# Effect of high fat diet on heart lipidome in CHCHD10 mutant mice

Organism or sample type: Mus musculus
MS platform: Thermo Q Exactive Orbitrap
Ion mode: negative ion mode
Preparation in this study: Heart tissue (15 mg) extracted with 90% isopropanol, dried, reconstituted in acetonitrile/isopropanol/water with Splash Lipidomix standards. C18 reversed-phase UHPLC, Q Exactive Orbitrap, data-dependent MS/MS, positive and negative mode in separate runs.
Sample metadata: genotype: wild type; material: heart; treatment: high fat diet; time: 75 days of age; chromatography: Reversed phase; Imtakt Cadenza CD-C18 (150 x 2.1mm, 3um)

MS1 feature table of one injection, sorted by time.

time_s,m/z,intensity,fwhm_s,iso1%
1404,885.9024,8.9e4,12,75
1404,1490.0415,8.4e4,19,-
1404,782.7256,5.3e4,7,69
1406,1457.0278,4.8e5,25,44
1406,1128.8595,7.1e4,11,67
1406,1484.0492,6.6e4,10,-
1406,1515.0548,5.2e4,18,67
1406,497.1680,4.7e4,72,-
1406,1441.0364,4.6e4,13,-
1406,242.1766,4.2e4,278,-
1406,738.6992,3.6e4,12,44
1406,750.6990,3.3e4,11,58
1407,1492.0632,5.2e4,13,77
1407,1554.9272,3.6e4,41,-
1407,1560.9708,3.5e4,41,91
1407,957.9608,3.3e4,11,71
1408,948.8039,5.0e4,7,66
1408,1418.0136,4.5e4,10,75
1409,1509.0629,9.0e4,23,37
1409,1104.8590,3.8e4,12,55
1412,796.7417,5.9e4,11,60
1412,1532.9425,5.8e4,37,95
1412,1054.8435,3.8e4,12,68
1413,790.5408,3.7e5,5,-
1413,792.5553,1.2e5,6,48
1413,885.5524,1.1e5,5,48
1413,746.5149,9.7e4,6,63
1413,831.5978,6.8e4,5,-
1413,752.7151,6.0e4,10,48
1413,764.5250,5.8e4,6,-
1413,1467.0528,5.3e4,12,-
1415,862.6864,1.6e5,12,67
1415,312.1727,1.6e5,262,-
1415,340.2039,1.4e5,254,-
1415,848.7733,9.5e4,13,45
1417,874.7890,7.9e4,11,63
1417,1459.0487,7.7e4,19,38
1418,248.9222,4.5e4,73,-
1419,297.1534,2.7e5,341,22
1419,778.5773,8.2e4,8,-
1419,927.9502,7.3e4,10,72
1419,776.5606,6.7e4,5,-
1419,831.6617,6.2e4,10,-
1419,909.5104,6.1e4,7,55
1425,976.8353,4.5e4,8,78
1426,327.1808,4.5e4,255,-
1429,850.7890,3.8e4,10,48
1431,780.7469,3.7e4,8,54
1432,969.9970,4.7e4,11,82
1432,1418.1064,4.3e4,13,102
1433,876.8050,8.8e4,13,67
1433,902.8208,6.3e4,11,62
1444,1012.0434,3.4e4,11,77
1445,878.8201,3.3e4,10,44
1449,1486.1678,9.4e4,8,110
1449,904.8364,8.6e4,10,58
1449,930.8521,5.5e4,11,70
1453,723.4798,4.3e4,10,94
1467,932.8680,7.1e4,11,64
1471,735.0452,1.2e5,118,57
1471,734.0492,6.7e4,67,-
1471,723.4794,4.2e4,7,64
1472,378.1542,4.5e4,209,-
1473,733.0507,5.3e4,63,-
1474,255.8227,7.7e4,113,-
1483,346.9195,3.6e4,129,-
1488,1466.9745,1.0e5,272,-
1490,257.8197,7.6e4,119,-
1490,219.8458,5.1e4,115,-
1494,221.8428,3.5e4,125,-
1507,792.5567,4.8e5,5,48
1507,790.5414,3.4e5,5,46
1507,750.5464,2.2e5,5,44
1507,850.5628,1.5e5,5,51
1507,832.6099,1.5e5,5,48
1507,742.5413,1.3e5,5,50
1507,746.5156,1.0e5,5,-
1507,830.5944,9.4e4,5,-
1507,834.5314,7.3e4,5,64
1507,880.6085,5.5e4,5,58
1507,859.5261,4.8e4,10,-
1507,851.5194,4.7e4,5,-
1507,886.5566,4.2e4,5,-
1515,271.0554,1.1e5,215,-
1519,494.1069,2.2e5,162,-
1520,424.1787,1.1e5,159,-
1520,299.8667,4.7e4,167,-
1524,410.1628,1.4e5,162,-
1524,493.1129,5.0e4,120,-
1524,297.8696,4.9e4,172,-
1529,396.1470,1.5e5,162,-
1529,382.1315,5.5e4,147,-
1529,261.8929,3.5e4,179,-
1530,347.0604,3.9e4,235,-
1531,1190.0650,5.3e4,8,86
1532,495.1400,3.9e4,139,-
1533,492.1103,2.2e5,158,-
1541,496.1034,1.1e5,137,27
1546,495.1099,5.9e4,118,-
1550,850.5628,5.3e4,6,50
1550,296.0630,4.1e4,168,-
1550,750.5469,3.5e4,10,-
1552,885.5529,8.4e4,5,55
1552,762.5100,3.8e4,7,-
1553,1258.1280,1.0e5,9,112
1557,481.1246,3.9e4,137,-
1577,361.1641,4.6e4,210,-
1599,407.1883,6.2e4,148,-
1609,379.1570,9.0e4,167,-
1609,269.0440,4.8e4,234,-
1610,231.9438,3.7e4,127,-
1614,393.1728,8.8e4,164,-
1626,447.1450,3.6e4,110,-
1637,316.9101,4.5e4,13,-
1638,254.0652,9.4e4,216,-
1638,384.8979,3.9e4,15,-
1641,299.9199,6.0e4,14,-
1641,341.1097,4.4e4,14,-
1642,387.1156,6.4e4,14,-
1642,527.8732,5.6e4,6,-
1642,486.9051,5.4e4,5,-
1642,390.0406,4.9e4,11,-
1642,322.0528,4.3e4,90,-
1642,459.8856,4.0e4,6,-
1642,350.9290,3.6e4,89,-
1642,418.9177,3.4e4,6,-
1642,452.8854,3.3e4,10,-
1642,610.9948,3.3e4,5,-
1643,469.9141,2.2e5,10,7
1643,790.5414,7.2e4,6,-
1643,526.0157,7.1e4,7,-
1643,367.9074,7.0e4,21,-
1643,595.8612,7.0e4,5,-
1643,661.9914,6.9e4,7,-
1643,766.5417,6.8e4,7,55
1643,458.0282,6.7e4,9,-
1643,594.0033,6.6e4,9,-
1643,265.9512,6.5e4,12,-
1643,622.8799,6.5e4,6,-
1643,374.9074,6.0e4,10,-
1643,554.8919,5.6e4,6,-
1643,731.8368,5.4e4,6,-
1643,663.8486,5.2e4,7,-
1643,799.8239,4.8e4,10,-
1643,774.5467,4.8e4,5,-
1643,792.5564,4.7e4,5,-
1643,878.5947,4.3e4,7,-
1643,238.9323,3.8e4,14,-
1643,512.8792,3.6e4,10,-
1644,605.8908,3.0e5,9,10
1644,537.9025,2.9e5,9,8
1644,673.8782,2.4e5,9,-
1644,928.8375,2.1e5,6,15
1644,741.8655,1.9e5,7,-
1644,809.8524,1.7e5,6,-
1644,401.9263,1.6e5,10,-
1644,333.9389,1.6e5,11,-
1644,646.8584,1.5e5,7,-
1644,578.8705,1.5e5,9,-
1644,714.8457,1.4e5,9,-
1644,510.8826,1.4e5,9,-
1644,877.8387,1.3e5,7,-
1644,782.8339,1.1e5,9,-
1644,1064.8133,9.1e4,5,-
1644,442.8951,8.8e4,10,-
1644,503.8825,8.3e4,9,-
1644,711.8401,8.2e4,6,-
1644,918.8103,7.6e4,7,30
1644,435.8950,7.6e4,11,-
1644,706.9415,7.5e4,14,44
1644,779.8274,7.3e4,6,-
1644,571.8701,6.8e4,7,-
1644,306.9198,6.1e4,14,-
1644,729.9790,5.8e4,7,-
1644,797.9661,4.9e4,5,-
1644,639.8582,4.6e4,7,-
1644,648.8560,4.4e4,7,-
1644,865.9539,4.1e4,6,-
1644,867.8099,4.1e4,7,-
1644,707.8458,3.9e4,6,-
1644,821.8146,3.4e4,5,-
1644,933.9425,3.3e4,6,-
1646,792.8622,4.6e5,7,16
1646,860.8500,3.1e5,7,12
1646,876.8242,2.3e5,6,-
1646,249.9787,2.1e5,9,-
1646,235.9265,1.9e5,7,17
1646,996.8257,1.4e5,6,-
1646,439.8893,1.2e5,6,-
1646,507.8768,1.2e5,6,-
1646,575.8646,1.0e5,6,-
1646,643.8521,1.0e5,6,-
1646,757.8383,8.1e4,10,-
1646,371.9017,7.7e4,7,-
1646,850.8222,7.6e4,10,-
1646,961.8007,7.0e4,6,-
1646,718.8574,6.7e4,6,-
1646,825.8265,6.7e4,9,-
1646,1080.7876,6.6e4,6,64
1646,893.8136,6.4e4,7,-
1646,786.8447,6.3e4,5,-
1646,662.8363,6.2e4,11,-
1646,847.8149,5.3e4,5,-
1646,580.8676,4.8e4,10,-
1646,705.9451,4.0e4,11,-
1646,986.7983,3.8e4,9,-
1646,668.8420,3.7e4,7,-
1646,716.8440,3.6e4,9,-
1646,854.8325,3.6e4,5,-
1646,784.8327,3.5e4,9,-
1647,536.8854,4.9e5,9,-
1647,672.8611,4.5e5,9,-
1647,740.8484,4.3e5,7,-
1647,468.8977,3.0e5,10,5
1647,808.8362,2.9e5,7,-
1647,400.9101,1.5e5,10,8
1647,944.8118,1.4e5,6,65
1647,688.8349,1.3e5,7,-
1647,756.8221,1.3e5,7,-
1647,514.8942,1.3e5,7,-
1647,1012.8003,1.1e5,6,59
1647,582.8820,1.1e5,7,-
1647,621.8642,9.5e4,11,-
1647,689.8514,9.4e4,11,-
1647,553.8761,9.0e4,12,-
1647,650.8690,8.0e4,6,-
1647,378.9194,7.8e4,10,-
1647,892.7988,7.4e4,7,-
1647,446.9070,6.9e4,9,-
1647,960.7868,6.5e4,7,-
1647,1029.7901,5.0e4,6,-
1647,485.8883,4.9e4,15,-
1647,685.8406,4.8e4,9,-
1647,674.8576,4.8e4,6,-
1647,1002.7769,4.6e4,9,42
1647,594.8440,4.2e4,6,-
1647,1028.7741,4.1e4,6,-
1647,606.8721,4.1e4,7,-
1647,264.9350,4.0e4,11,-
1647,617.8530,4.0e4,9,-
1647,549.8654,3.9e4,10,-
1647,760.8463,3.8e4,7,-
1647,637.8383,3.7e4,9,-
1647,362.9416,3.5e4,7,-
1647,538.8853,3.4e4,9,-
1647,598.8562,3.4e4,6,-
1647,1070.7624,3.4e4,6,-
1648,620.8472,1.1e5,9,-
1648,332.9227,1.1e5,11,-
1648,824.8098,9.5e4,7,-
1648,552.8595,8.0e4,9,-
1648,798.8119,6.6e4,10,-
1648,866.8011,6.3e4,10,-
1648,396.8918,5.3e4,12,-
1648,692.8572,5.3e4,7,-
1648,834.8489,5.0e4,10,-
1648,934.7895,4.8e4,10,-
1648,902.8379,4.6e4,6,-
1648,484.8719,4.6e4,11,-
1648,310.9318,4.2e4,10,-
1648,776.8238,3.6e4,6,-
1648,841.8007,3.6e4,6,-
1648,772.7987,3.4e4,9,-
1649,624.8697,8.1e4,9,-
1649,698.8741,6.7e4,11,-
1649,766.8611,5.4e4,10,-
1649,630.8879,4.9e4,12,-
1649,814.7899,4.4e4,7,56
1649,882.7767,4.2e4,10,57
1649,950.7678,3.9e4,9,44
1649,640.8439,3.5e4,9,-
1649,608.8937,3.5e4,11,-
1651,746.8065,5.8e4,6,-
1651,556.8821,5.7e4,9,-
1651,526.8704,5.3e4,9,-
1651,458.8807,5.1e4,10,-
1651,322.9052,4.4e4,14,-
1651,594.8583,4.2e4,6,-
1651,678.8172,3.9e4,9,-
1651,610.8310,3.6e4,7,-
1651,542.8428,3.4e4,11,-
1651,734.8475,3.4e4,6,-
1652,390.8924,4.3e4,11,-
1653,254.9176,4.4e4,11,-
1654,885.5531,4.8e4,11,-
1655,766.5421,1.3e5,10,54
1655,832.6102,7.3e4,10,44
1657,830.5950,9.5e4,7,45
1657,804.5790,8.1e4,7,47
1657,852.5777,3.4e4,10,45
1658,854.5947,1.2e5,9,51
1658,790.5421,1.2e5,10,51
1658,878.5951,7.2e4,9,61
1658,774.5472,6.3e4,10,45
1658,850.5637,5.9e4,11,53
1658,802.5635,5.7e4,9,34
1658,792.5566,5.7e4,10,48
1658,826.5637,5.3e4,10,48
1658,834.5322,4.5e4,45,-
1658,746.5158,4.4e4,10,58
1658,880.6091,4.1e4,9,54
1658,828.5780,3.8e4,9,34
1658,336.9426,3.4e4,16,20
1659,404.9304,3.4e4,16,-
1662,243.9535,3.4e4,8,-
1663,354.0623,7.5e4,23,14
1663,254.0162,3.3e4,11,-
1664,414.0445,3.3e4,21,-
1665,346.0568,1.5e5,38,13
1668,611.1467,5.4e4,42,-
1668,347.0409,5.0e4,56,18
1716,310.8810,3.6e4,66,-
1724,476.8615,4.7e4,52,-
1725,414.8909,4.6e4,67,-
1730,544.8492,3.6e4,53,-
1731,304.9149,2.4e5,62,-
1732,1447.9696,4.4e4,28,83
1742,242.9441,5.9e4,87,-
1742,434.8730,5.2e4,56,-
1744,372.9024,5.6e4,62,-
1744,321.9050,5.0e4,54,-
1745,297.1538,3.3e4,21,-
